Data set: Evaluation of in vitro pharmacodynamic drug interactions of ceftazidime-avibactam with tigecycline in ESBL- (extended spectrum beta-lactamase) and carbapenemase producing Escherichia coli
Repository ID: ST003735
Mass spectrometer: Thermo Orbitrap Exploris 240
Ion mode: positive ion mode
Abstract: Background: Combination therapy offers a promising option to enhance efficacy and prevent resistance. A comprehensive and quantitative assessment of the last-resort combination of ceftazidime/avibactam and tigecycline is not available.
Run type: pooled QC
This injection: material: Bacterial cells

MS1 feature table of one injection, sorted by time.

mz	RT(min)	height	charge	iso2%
269.1382	0.74	1.0e6	-	-
658.5090	0.74	7.9e5	1	-
504.3231	0.74	7.7e5	-	-
732.5455	0.74	7.2e5	1	-
440.3578	0.74	6.7e5	-	-
570.4201	0.74	6.1e5	-	-
526.3945	0.74	5.8e5	-	-
776.5714	0.74	5.6e5	-	-
702.5347	0.74	5.5e5	-	-
482.3682	0.74	5.4e5	-	-
528.4100	0.74	5.4e5	-	-
319.2838	0.74	5.4e5	-	-
322.0774	0.74	5.4e5	-	-
318.2400	0.74	5.3e5	-	-
429.0884	0.75	3.9e6	1	21
686.1812	0.75	1.7e6	1	33
78.0241	0.75	1.7e6	-	-
503.1071	0.75	1.4e6	-	-
716.2280	0.75	1.2e6	1	45
643.2097	0.75	8.7e5	-	-
86.2485	0.75	8.4e5	-	-
610.1832	0.75	7.4e5	1	-
382.2796	0.75	6.9e5	-	-
577.1256	0.75	6.3e5	1	-
778.5158	0.75	5.8e5	1	-
415.2112	0.77	3.6e6	1	-
338.3415	0.77	2.4e6	1	-
280.2632	0.77	2.1e6	1	-
642.2095	0.77	1.3e6	-	-
536.1648	0.77	1.1e6	1	-
228.1956	0.77	1.1e6	-	-
314.2687	0.77	9.5e5	-	-
432.2379	0.77	9.4e5	-	-
741.1937	0.77	9.1e5	1	43
336.2506	0.77	7.0e5	-	-
790.2469	0.77	5.3e5	-	-
387.1929	0.78	3.0e6	1	-
298.2738	0.78	1.7e6	1	-
268.2269	0.78	1.7e6	1	-
310.2374	0.78	1.2e6	-	-
316.2843	0.78	9.0e5	-	-
252.2320	0.78	7.1e5	-	-
334.2350	0.78	6.8e5	-	-
760.1995	0.78	6.0e5	-	-
296.2581	0.80	5.4e6	1	-
294.2425	0.80	2.7e6	1	-
298.3465	0.80	2.2e6	1	-
368.4248	0.80	1.8e6	1	-
299.2326	0.80	1.7e6	-	-
284.3309	0.80	1.4e6	-	-
312.2531	0.80	1.4e6	-	-
333.2170	0.80	1.4e6	-	-
292.2269	0.80	1.4e6	-	-
347.2327	0.80	1.3e6	-	-
313.2483	0.80	1.2e6	-	-
278.2476	0.80	1.0e6	-	-
328.2479	0.80	7.8e5	-	-
279.2316	0.80	5.9e5	-	-
340.2229	0.81	5.6e6	1	-
356.2542	0.81	2.5e6	-	-
327.1913	0.81	1.8e6	-	-
226.1800	0.81	1.0e6	-	-
330.2637	0.81	9.3e5	-	-
344.2425	0.81	9.3e5	-	-
332.2793	0.81	9.2e5	-	-
200.1643	0.81	8.4e5	-	-
270.3153	0.81	7.6e5	-	-
308.2217	0.81	6.7e5	-	-
172.1330	0.81	6.2e5	-	-
227.1753	0.83	6.4e6	1	-
305.1857	0.83	2.5e6	-	-
354.2385	0.83	2.3e6	1	-
158.1174	0.83	2.3e6	-	-
368.2542	0.83	2.2e6	-	-
72.0806	0.83	2.1e6	-	-
261.1596	0.83	1.7e6	-	-
358.3677	0.83	1.5e6	-	-
331.2013	0.83	1.1e6	-	-
301.2121	0.83	1.1e6	-	-
325.1756	0.83	9.2e5	-	-
181.1334	0.83	8.2e5	-	-
402.2384	0.83	7.0e5	-	-
420.2490	0.83	5.9e5	-	-
687.5010	0.85	6.3e6	1	-
539.3182	0.85	5.8e6	1	-
470.2969	0.85	5.7e6	1	-
491.2860	0.85	5.7e6	1	-
471.2446	0.85	5.2e6	1	-
213.1596	0.85	4.2e6	-	-
392.2542	0.85	3.1e6	-	-
257.1858	0.85	3.0e6	-	-
399.2600	0.85	2.8e6	-	-
489.3067	0.85	2.6e6	-	-
610.3551	0.85	2.6e6	-	-
784.5537	0.85	2.4e6	-	-
685.4493	0.85	2.3e6	-	-
358.2697	0.85	2.2e6	-	-
482.2968	0.85	2.1e6	-	-
556.3336	0.85	2.1e6	-	-
473.2966	0.85	2.0e6	-	-
445.3018	0.85	1.9e6	-	-
683.4328	0.85	1.9e6	-	-
452.2500	0.85	1.9e6	-	-
683.4691	0.85	1.8e6	-	-
657.3963	0.85	1.8e6	1	-
461.2427	0.85	1.7e6	-	-
683.3962	0.85	1.7e6	1	-
473.2756	0.85	1.6e6	-	-
596.3395	0.85	1.6e6	-	-
783.5405	0.85	1.5e6	-	-
558.3277	0.85	1.4e6	-	-
324.1915	0.85	1.3e6	-	-
505.3019	0.85	1.3e6	-	-
669.4171	0.85	1.3e6	-	-
574.3438	0.85	1.3e6	-	-
552.3750	0.85	1.2e6	-	-
457.2655	0.85	1.2e6	-	-
607.3804	0.85	1.2e6	-	-
683.3717	0.85	1.1e6	-	-
344.2178	0.85	1.1e6	-	-
697.4118	0.85	1.0e6	-	-
283.1749	0.85	9.9e5	-	-
344.2282	0.85	9.7e5	-	-
390.2021	0.85	9.4e5	-	-
425.2756	0.85	8.9e5	-	-
385.1968	0.85	8.8e5	-	-
468.2450	0.85	7.1e5	-	-
699.4645	0.85	7.0e5	-	-
386.2284	0.85	7.0e5	-	-
782.5026	0.85	6.9e5	-	-
570.3485	0.85	6.8e5	-	-
402.2235	0.85	6.7e5	-	-
239.1488	0.85	6.2e5	-	-
287.1963	0.85	5.9e5	-	-
553.2974	0.85	5.9e5	-	-
525.2690	0.85	5.8e5	-	-
708.4283	0.85	5.8e5	-	-
481.2624	0.85	5.5e5	-	-
377.2262	0.85	5.4e5	-	-
697.4480	0.85	5.3e5	-	-
229.1003	0.86	2.3e6	-	-
459.2598	0.86	2.1e6	1	-
471.2811	0.86	2.0e6	-	-
525.3024	0.86	1.4e6	-	-
371.1810	0.86	1.3e6	-	-
423.2599	0.86	1.2e6	-	-
369.1654	0.86	1.1e6	-	-
489.2368	0.86	1.1e6	-	-
385.2442	0.86	1.0e6	-	-
553.3333	0.86	9.9e5	-	-
471.2922	0.86	9.7e5	-	-
553.8008	0.86	8.1e5	-	-
429.2705	0.88	1.1e6	-	-
376.2551	0.89	1.4e6	-	-
303.2137	0.89	1.3e6	-	-
497.2713	0.92	2.7e6	1	-
411.2599	0.92	1.9e6	1	-
374.2282	0.92	1.7e6	1	-
213.1232	0.92	1.3e6	-	-
291.1700	0.92	9.6e5	-	-
440.2500	0.92	8.7e5	-	-
527.2818	0.92	8.6e5	1	-
261.1267	0.92	8.2e5	-	-
193.1697	0.92	8.0e5	-	-
433.2421	0.92	5.8e5	-	-
519.2536	0.92	5.5e5	-	-
118.0861	0.94	4.4e6	-	-
415.2548	0.94	3.4e6	1	-
191.1541	0.94	2.3e6	1	-
270.1922	0.94	1.7e6	-	-
479.2625	0.94	1.5e6	1	-
371.2285	0.94	1.2e6	-	-
364.1838	0.94	1.1e6	-	-
243.1490	0.94	7.2e5	-	-
397.2442	0.94	6.0e5	-	-
437.2361	0.94	5.3e5	-	-
150.0581	0.95	2.8e6	-	-
463.2886	0.95	2.8e6	1	-
227.1388	0.95	2.6e6	1	-
374.1742	0.95	2.2e6	1	-
479.2971	0.95	1.9e6	1	-
259.1650	0.95	1.5e6	-	-
321.1805	0.95	1.0e6	-	-
360.1920	0.95	8.1e5	-	-
380.1580	0.95	7.7e5	-	-
443.2496	0.95	5.4e5	-	-
686.4516	0.95	5.3e5	-	-
243.1337	0.97	4.2e6	1	-
242.1861	0.97	3.6e6	-	-
376.1862	0.97	3.0e6	1	-
255.1701	0.97	2.5e6	1	-
485.2601	0.97	2.4e6	-	-
261.1230	0.97	1.6e6	1	-
340.1865	0.97	1.5e6	-	-
584.3283	0.97	1.5e6	-	-
360.1585	0.97	1.1e6	-	-
328.1865	0.97	8.0e5	-	-
173.1282	0.97	5.4e5	-	-
151.1228	0.98	9.1e5	-	-
225.1232	0.98	8.6e5	-	-
201.1232	0.98	8.0e5	-	-
183.1126	0.98	7.6e5	-	-
785.5561	0.98	7.1e5	-	-
333.2213	0.98	6.9e5	-	-
431.2497	0.98	5.4e5	-	-
343.2357	0.98	5.3e5	-	-
366.2359	1.00	6.1e6	1	-
382.2099	1.00	3.4e6	1	-
683.4690	1.00	3.1e6	1	-
782.5373	1.00	2.6e6	1	-
199.1803	1.00	2.5e6	1	-
376.2227	1.00	2.5e6	-	-
471.2445	1.00	2.2e6	1	-
709.4824	1.00	2.1e6	1	-
461.2730	1.00	2.0e6	1	-
364.2203	1.00	1.6e6	1	-
707.4665	1.00	1.6e6	1	-
768.5219	1.00	1.6e6	-	-
780.5216	1.00	1.4e6	1	-
441.2974	1.00	1.3e6	-	-
185.1646	1.00	1.2e6	-	-
316.1288	1.00	1.1e6	1	-
247.1109	1.00	1.1e6	-	-
449.2732	1.00	9.6e5	-	-
385.1966	1.00	9.2e5	-	-
183.1490	1.00	8.7e5	-	-
412.2229	1.00	8.0e5	-	-
574.4171	1.00	6.9e5	-	-
211.1075	1.00	6.4e5	-	-
414.2344	1.00	6.3e5	-	-
345.2511	1.00	6.1e5	-	-
300.1550	1.00	6.1e5	-	-
675.4641	1.00	6.0e5	-	-
586.3263	1.00	5.8e5	-	-
585.4326	1.00	5.7e5	-	-
378.2384	1.00	5.3e5	-	-
804.5196	1.00	5.3e5	-	-
669.4534	1.01	6.2e6	1	-
588.4321	1.01	5.1e6	1	7
510.3279	1.01	4.1e6	1	-
181.0970	1.01	3.4e6	1	55
659.4694	1.01	3.4e6	1	10
289.1542	1.01	3.3e6	1	-
586.3802	1.01	3.2e6	1	-
655.4378	1.01	3.2e6	1	-
657.4537	1.01	3.1e6	1	-
360.2126	1.01	2.5e6	1	-
489.2735	1.01	2.4e6	1	-
330.2383	1.01	2.2e6	1	-
318.2020	1.01	2.0e6	1	-
693.4508	1.01	1.5e6	1	-
572.4009	1.01	1.3e6	1	-
754.5057	1.01	1.3e6	1	-
380.1942	1.01	1.2e6	1	-
766.5058	1.01	1.2e6	-	-
505.3017	1.01	1.2e6	1	-
477.2468	1.01	1.1e6	-	-
532.3099	1.01	1.1e6	-	-
295.1107	1.01	9.9e5	-	-
445.3017	1.01	9.5e5	-	-
740.4906	1.01	8.7e5	-	-
588.3421	1.01	8.5e5	-	-
408.2490	1.01	8.4e5	-	-
572.3108	1.01	7.8e5	-	-
385.2805	1.01	7.2e5	-	-
622.4161	1.01	7.2e5	-	-
201.1595	1.01	6.8e5	-	-
169.1334	1.01	6.5e5	-	-
337.2230	1.01	5.9e5	-	-
691.4362	1.01	5.6e5	-	-
620.3645	1.01	5.3e5	-	-
199.1075	1.03	4.1e6	1	-
394.2332	1.03	2.4e6	1	-
120.0806	1.03	1.5e6	-	-
681.4510	1.03	1.0e6	1	-
169.0969	1.03	8.7e5	-	-
246.1826	1.03	7.3e5	-	-
329.2198	1.03	5.7e5	-	-
314.2071	1.04	4.2e6	1	-
332.2177	1.04	4.1e6	-	-
643.4378	1.04	3.5e6	1	-
199.1439	1.04	2.3e6	1	-
560.4010	1.04	1.9e6	1	-
336.1915	1.04	1.6e6	1	-
350.1741	1.04	1.4e6	1	-
366.1787	1.04	1.1e6	-	-
631.4381	1.04	9.8e5	1	-
548.2835	1.04	7.3e5	-	-
665.4197	1.04	6.1e5	1	-
641.4221	1.04	6.0e5	1	-
679.4362	1.04	5.6e5	-	-
187.1075	1.04	5.3e5	-	-
653.4206	1.04	5.2e5	-	-
326.2071	1.06	3.5e6	1	-
72.0806	1.06	2.6e6	-	-
338.2046	1.06	2.3e6	1	-
350.2046	1.06	1.9e6	1	-
354.1786	1.06	1.2e6	-	-
171.1490	1.06	9.0e5	-	-
263.1423	1.06	8.4e5	-	-
378.2133	1.06	8.3e5	-	-
243.1894	1.06	6.0e5	-	-
172.0966	1.09	5.4e5	-	-
544.3699	1.11	7.9e5	1	-
155.0813	1.15	1.5e6	1	-
120.0806	1.17	1.4e6	-	-
88.1119	1.17	6.8e5	-	-
494.8110	1.38	1.5e6	1	-
299.2325	1.40	5.7e5	-	-
354.2383	1.43	1.1e6	-	-
490.8166	1.43	6.0e5	1	-
315.2274	1.43	5.5e5	-	-
347.2326	1.43	5.4e5	1	-
341.2068	1.45	6.6e5	-	-
340.2227	1.46	5.5e6	1	-
304.2995	1.46	3.8e6	1	-
370.2697	1.46	3.4e6	1	-
297.2169	1.46	1.9e6	1	-
252.1474	1.46	7.5e5	-	-
380.2540	1.46	5.4e5	-	-
327.1912	1.48	1.1e6	1	-
147.1126	1.48	6.5e5	-	-
283.2012	1.48	5.8e5	-	-
301.2118	1.49	2.4e6	1	-
359.2172	1.49	6.0e5	-	-
283.1749	1.49	5.4e5	-	-
251.1581	1.49	5.3e5	-	-
400.2802	1.49	5.2e5	-	-
154.0861	1.51	4.9e6	1	-
282.1808	1.51	6.1e5	-	-
313.1544	1.51	5.5e5	-	-
356.2540	1.52	2.7e6	1	-
195.1126	1.52	1.9e6	1	-
467.3222	1.52	1.4e6	1	-
365.1855	1.52	1.3e6	-	-
368.2540	1.54	5.5e6	1	-
144.1017	1.54	4.6e6	-	-
331.2012	1.54	4.2e6	1	-
287.1962	1.54	3.1e6	1	-
325.1754	1.54	1.9e6	-	-
112.1119	1.54	9.2e5	-	-
349.2118	1.54	9.0e5	-	-
386.2646	1.54	8.4e5	-	-
102.0548	1.54	7.3e5	-	-
239.1487	1.54	7.2e5	-	-
335.1962	1.54	6.7e5	-	-
357.2016	1.54	6.1e5	-	-
317.1854	1.54	5.2e5	-	-
192.1017	1.55	6.1e6	-	-
191.1541	1.55	4.0e6	-	-
243.1701	1.55	3.4e6	-	-
202.0861	1.55	2.0e6	-	-
273.1807	1.55	1.7e6	-	-
453.3067	1.55	1.7e6	1	-
311.1598	1.55	1.7e6	-	-
363.2275	1.55	1.6e6	1	-
294.1809	1.55	1.5e6	-	-
181.1334	1.55	1.2e6	-	-
372.2489	1.55	1.1e6	-	-
402.2385	1.55	1.1e6	-	-
167.0813	1.55	9.5e5	-	-
384.2489	1.55	9.4e5	-	-
397.2119	1.55	8.5e5	-	-
195.1225	1.55	7.8e5	-	-
324.1914	1.55	7.3e5	-	-
362.2068	1.55	6.9e5	-	-
326.1530	1.55	5.8e5	-	-
343.1859	1.55	5.6e5	-	-
393.2018	1.55	5.3e5	-	-
178.0683	1.57	5.5e6	1	-
275.1422	1.57	5.4e6	-	-
213.1232	1.57	4.3e6	-	-
261.1231	1.57	4.2e6	1	-
177.1385	1.57	1.6e6	-	-
370.2333	1.57	1.3e6	-	-
187.1228	1.57	8.0e5	-	-
251.1752	1.57	5.9e5	-	-
151.1228	1.58	6.3e6	1	-
163.1228	1.58	1.2e6	-	-
178.1337	1.58	1.0e6	-	-
373.1967	1.60	8.4e5	-	-
86.0599	1.60	6.9e5	-	-
171.1126	1.60	6.2e5	-	-
243.1490	1.61	1.8e6	1	-
494.8112	1.61	1.5e6	1	-
120.0653	1.61	1.1e6	-	-
603.3592	1.63	2.0e6	1	-
280.1653	1.63	1.5e6	1	-
170.1174	1.63	1.3e6	-	-
381.1631	1.63	1.1e6	-	-
397.1369	1.63	7.4e5	-	-
359.1810	1.64	7.2e6	1	-
243.1702	1.64	2.5e6	-	-
359.2173	1.64	1.4e6	-	-
341.1704	1.64	1.0e6	-	-
297.1806	1.64	6.2e5	-	-
603.3953	1.64	6.1e5	-	-
340.2228	1.66	6.0e6	-	-
257.1494	1.66	4.5e6	-	-
271.1650	1.66	3.7e6	1	-
